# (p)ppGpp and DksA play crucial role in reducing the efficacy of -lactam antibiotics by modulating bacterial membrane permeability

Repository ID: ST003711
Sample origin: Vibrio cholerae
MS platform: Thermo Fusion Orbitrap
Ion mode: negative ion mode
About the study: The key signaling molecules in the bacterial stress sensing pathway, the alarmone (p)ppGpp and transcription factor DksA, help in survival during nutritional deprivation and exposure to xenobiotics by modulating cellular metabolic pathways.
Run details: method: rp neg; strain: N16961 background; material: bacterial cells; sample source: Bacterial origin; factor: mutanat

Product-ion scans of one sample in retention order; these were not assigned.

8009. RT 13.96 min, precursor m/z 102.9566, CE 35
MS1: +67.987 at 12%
{"Mz": [95.6297,51.6940,97.3108,90.0057,93.8852,52.7504],
 "h": [100,98,96,92,90,88]}

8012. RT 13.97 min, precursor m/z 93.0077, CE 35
{"Mz": [64.4304,89.0070,77.5681,60.2160,65.8645,88.5302,57.3513],
 "h": [100,85,82,79,79,77,76]}

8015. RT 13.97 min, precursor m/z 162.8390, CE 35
{"Mz": [162.8388,61.9879,67.6883,59.0884,68.4983,94.3478,125.6720,56.1212],
 "h": [100,43,33,31,30,30,29,29]}

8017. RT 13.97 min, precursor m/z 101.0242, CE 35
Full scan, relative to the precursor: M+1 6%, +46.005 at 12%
{"Mz": [50.8590,75.1272,62.9895,74.0107,59.0702,62.4868],
 "h": [100,95,91,91,85,83]}

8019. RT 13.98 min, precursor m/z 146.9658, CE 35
{"Mz": [61.9881],
 "h": [100]}

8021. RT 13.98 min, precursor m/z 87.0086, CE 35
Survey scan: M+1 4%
{"Mz": [57.8095,82.0340,59.7156,78.8134,57.6965],
 "h": [100,84,77,75,71]}

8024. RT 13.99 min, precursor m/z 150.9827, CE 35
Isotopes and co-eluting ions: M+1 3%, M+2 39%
{"Mz": [106.9926,63.0029,138.1762,116.1026],
 "h": [100,99,42,36]}

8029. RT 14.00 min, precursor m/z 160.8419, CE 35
{"Mz": [160.8417,53.0248,104.9858,90.9732,119.9508,94.8654],
 "h": [100,32,28,27,27,26]}

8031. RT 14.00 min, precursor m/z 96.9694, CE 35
{"Mz": [78.9587,79.9571,71.8186,56.4363,65.4520],
 "h": [100,98,8,8,7]}

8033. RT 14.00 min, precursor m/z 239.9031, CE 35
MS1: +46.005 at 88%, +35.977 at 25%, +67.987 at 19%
{"Mz": [174.0081,193.9460,143.1749,159.9819],
 "h": [100,84,82,79]}
